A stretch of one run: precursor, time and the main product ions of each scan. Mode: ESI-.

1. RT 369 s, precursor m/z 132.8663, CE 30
major (> 40 %) at m/z 132.8663.
minor (≤ 10 %) at m/z 108.5504.

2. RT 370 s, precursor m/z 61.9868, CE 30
major (> 40 %) at m/z 61.9868.
minor (≤ 10 %) at m/z 59.9493.

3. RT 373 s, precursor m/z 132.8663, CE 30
major (> 40 %) at m/z 132.8662.
minor (≤ 10 %) at m/z 62.0286, 81.6122, 113.1754.

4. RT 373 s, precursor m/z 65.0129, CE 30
major (> 40 %) at m/z 65.0130.
minor (≤ 10 %) at m/z 56.6581.

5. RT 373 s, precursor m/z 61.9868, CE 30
major (> 40 %) at m/z 61.9868.
minor (≤ 10 %) at m/z 54.9079.

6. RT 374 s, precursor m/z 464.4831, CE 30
major (> 40 %) at m/z 74.0231.
minor (≤ 10 %) at m/z 116.0717, 400.2826, 402.3003.

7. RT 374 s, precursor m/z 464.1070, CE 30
major (> 40 %) at m/z 74.0231.
minor (≤ 10 %) at m/z 116.0716, 116.0822, 400.2823, 402.3003.

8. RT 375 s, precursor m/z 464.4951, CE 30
major (> 40 %) at m/z 74.0231.
moderate (10–40 %) at m/z 402.3003.
minor (≤ 10 %) at m/z 116.0715, 116.0819, 400.2845.

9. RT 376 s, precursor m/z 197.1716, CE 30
major (> 40 %) at m/z 50.1717, 60.0400, 65.4683, 66.3630.

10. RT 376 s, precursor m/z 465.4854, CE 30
major (> 40 %) at m/z 74.0231.
moderate (10–40 %) at m/z 403.3033.
minor (≤ 10 %) at m/z 75.0264, 401.2863.

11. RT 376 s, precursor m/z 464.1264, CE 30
major (> 40 %) at m/z 74.0231.
moderate (10–40 %) at m/z 402.2996.
minor (≤ 10 %) at m/z 116.0716, 116.0819, 400.2826, 420.3094.

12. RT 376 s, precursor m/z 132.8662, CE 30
major (> 40 %) at m/z 132.8662.
minor (≤ 10 %) at m/z 76.1655, 85.7299.

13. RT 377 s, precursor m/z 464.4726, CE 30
major (> 40 %) at m/z 74.0231.
minor (≤ 10 %) at m/z 116.0716, 116.0818, 400.2842, 402.2997, 420.3079.

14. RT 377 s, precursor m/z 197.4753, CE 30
major (> 40 %) at m/z 53.2371, 53.7569, 54.1925, 59.0809, 65.5520, 90.4001, 166.3753, 179.7466, 192.8014.

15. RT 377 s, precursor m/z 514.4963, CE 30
major (> 40 %) at m/z 197.1798.

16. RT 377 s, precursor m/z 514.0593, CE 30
major (> 40 %) at m/z 514.2823.
minor (≤ 10 %) at m/z 514.1001, 514.4608, 514.5151.

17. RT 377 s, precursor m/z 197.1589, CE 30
major (> 40 %) at m/z 56.9834, 57.0444, 104.8746.

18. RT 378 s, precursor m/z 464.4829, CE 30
major (> 40 %) at m/z 74.0232.
minor (≤ 10 %) at m/z 116.0716, 116.0818, 400.2856, 402.2994.

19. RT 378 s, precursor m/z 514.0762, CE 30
major (> 40 %) at m/z 197.1637.

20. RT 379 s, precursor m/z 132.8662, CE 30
major (> 40 %) at m/z 132.8662.
minor (≤ 10 %) at m/z 75.6784, 88.3038, 109.6595, 120.5060.

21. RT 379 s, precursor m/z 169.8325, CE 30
major (> 40 %) at m/z 134.8637.
moderate (10–40 %) at m/z 132.8663, 169.8326.
minor (≤ 10 %) at m/z 143.1696.

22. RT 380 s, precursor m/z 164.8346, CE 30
major (> 40 %) at m/z 164.8347.
moderate (10–40 %) at m/z 121.0282.
minor (≤ 10 %) at m/z 62.8093, 85.1351, 89.4706.

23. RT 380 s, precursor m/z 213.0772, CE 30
major (> 40 %) at m/z 213.0768.
moderate (10–40 %) at m/z 64.9687.
minor (≤ 10 %) at m/z 63.9608, 136.0427, 137.0453, 142.0032, 147.0995, 149.1148, 177.9017, 200.9377.

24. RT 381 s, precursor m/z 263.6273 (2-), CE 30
major (> 40 %) at m/z 74.0232, 263.6272.
moderate (10–40 %) at m/z 96.9583, 453.2302.
minor (≤ 10 %) at m/z 200.0304, 242.5281, 269.3438, 351.6736, 454.2310.

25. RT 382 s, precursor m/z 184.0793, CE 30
major (> 40 %) at m/z 82.6434.

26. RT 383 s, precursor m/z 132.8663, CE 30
major (> 40 %) at m/z 132.8663.
minor (≤ 10 %) at m/z 53.0552, 54.0270, 68.9906, 69.0540, 70.8772, 72.8986, 74.8945, 85.9544, 86.0552, 88.0755, 98.9830, 102.9849, 110.8997, 121.0305, 125.0229.

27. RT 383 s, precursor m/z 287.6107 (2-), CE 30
major (> 40 %) at m/z 287.6108.
moderate (10–40 %) at m/z 96.9585, 478.2604.
minor (≤ 10 %) at m/z 64.4695, 67.3215, 80.5368, 105.0260, 110.7384, 115.3792, 122.6563, 129.6141, 152.4065, 155.3595, 178.1759, 193.7250, 218.3873, 227.9561, 229.6675, 333.8957, 547.5972.

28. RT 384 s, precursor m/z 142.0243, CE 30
major (> 40 %) at m/z 60.6695, 71.4076, 78.5969, 96.5543, 131.0448.

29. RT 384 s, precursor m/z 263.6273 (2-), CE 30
major (> 40 %) at m/z 74.0231, 263.6272.
moderate (10–40 %) at m/z 96.9584, 200.0390, 453.2320.
minor (≤ 10 %) at m/z 74.7567, 80.2166, 105.8843, 107.3648, 144.5889, 200.0196, 314.1714, 327.4834, 486.5102.

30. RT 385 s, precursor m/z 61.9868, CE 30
major (> 40 %) at m/z 61.9868.

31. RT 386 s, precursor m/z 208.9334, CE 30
major (> 40 %) at m/z 53.9500, 59.0795, 60.9695, 70.0155, 73.0614, 73.0811, 78.9423, 80.0358, 82.8767, 87.0062, 87.0907, 88.8621, 95.1222, 95.9586, 102.9128, 115.8733, 119.9444, 123.9859, 124.0700, 144.1804, 147.8331, 158.0934, 166.8344, 175.9163, 175.9671, 178.8859, 189.7937, 194.9637.

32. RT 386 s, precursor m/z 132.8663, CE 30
major (> 40 %) at m/z 132.8662.
minor (≤ 10 %) at m/z 60.9808.

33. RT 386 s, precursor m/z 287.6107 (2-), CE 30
major (> 40 %) at m/z 96.9585, 287.6108.
moderate (10–40 %) at m/z 197.2631, 478.2620.
minor (≤ 10 %) at m/z 62.8889, 66.5247, 74.1618, 89.5847, 117.2119, 140.5303, 142.0562, 224.5314, 454.0987.

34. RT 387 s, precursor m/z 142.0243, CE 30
major (> 40 %) at m/z 56.9569, 111.8493, 114.0298.

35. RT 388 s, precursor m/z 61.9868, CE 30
major (> 40 %) at m/z 61.9868.

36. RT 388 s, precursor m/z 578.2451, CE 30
major (> 40 %) at m/z 498.2878.
minor (≤ 10 %) at m/z 578.2412.

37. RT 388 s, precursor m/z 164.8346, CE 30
major (> 40 %) at m/z 164.8348.
moderate (10–40 %) at m/z 121.0277.
minor (≤ 10 %) at m/z 100.8513, 105.0770, 136.8585.

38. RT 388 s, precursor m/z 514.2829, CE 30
major (> 40 %) at m/z 514.2823.
minor (≤ 10 %) at m/z 57.1418, 104.1097, 119.0424.

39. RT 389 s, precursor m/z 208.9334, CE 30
major (> 40 %) at m/z 52.7983, 81.0946, 132.2203, 154.9462.

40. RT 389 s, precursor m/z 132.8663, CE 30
major (> 40 %) at m/z 132.8662.
minor (≤ 10 %) at m/z 62.0757.

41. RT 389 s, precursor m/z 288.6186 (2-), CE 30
major (> 40 %) at m/z 288.6186.
moderate (10–40 %) at m/z 96.9584.
minor (≤ 10 %) at m/z 51.9425, 66.2951, 104.0155, 130.9208, 163.6283, 199.5277, 232.9237, 234.9199, 452.8771, 480.2758.

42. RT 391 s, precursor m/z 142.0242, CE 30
major (> 40 %) at m/z 56.4124, 69.8815, 74.7177, 111.2623.

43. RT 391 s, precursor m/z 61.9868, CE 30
major (> 40 %) at m/z 61.9868.

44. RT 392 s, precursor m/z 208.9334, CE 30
major (> 40 %) at m/z 101.9597, 158.5385, 177.9518, 201.5198.

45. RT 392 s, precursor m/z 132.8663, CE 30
major (> 40 %) at m/z 132.8663.

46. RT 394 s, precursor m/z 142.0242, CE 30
major (> 40 %) at m/z 56.4960, 66.0616, 93.2110, 93.4945, 138.9091.

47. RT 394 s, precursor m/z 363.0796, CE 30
major (> 40 %) at m/z 181.0353.

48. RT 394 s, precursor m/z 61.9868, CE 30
major (> 40 %) at m/z 61.9868.

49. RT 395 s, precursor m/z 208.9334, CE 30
major (> 40 %) at m/z 100.3380, 172.9574, 201.5293.
moderate (10–40 %) at m/z 186.3639, 191.9271.

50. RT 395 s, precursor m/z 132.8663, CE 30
major (> 40 %) at m/z 132.8662.

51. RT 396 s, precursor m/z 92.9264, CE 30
major (> 40 %) at m/z 92.9263.
moderate (10–40 %) at m/z 54.3536, 56.8692, 58.5111, 61.9093.

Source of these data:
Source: Homo sapiens
Acquired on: Thermo Q Exactive Plus Orbitrap
Preparation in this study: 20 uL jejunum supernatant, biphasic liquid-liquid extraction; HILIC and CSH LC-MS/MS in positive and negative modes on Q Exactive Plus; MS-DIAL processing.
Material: jejunum lumen supernatant
Method: HILIC, negative mode
Time: time point 20
Run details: factor: Time point 20
Title: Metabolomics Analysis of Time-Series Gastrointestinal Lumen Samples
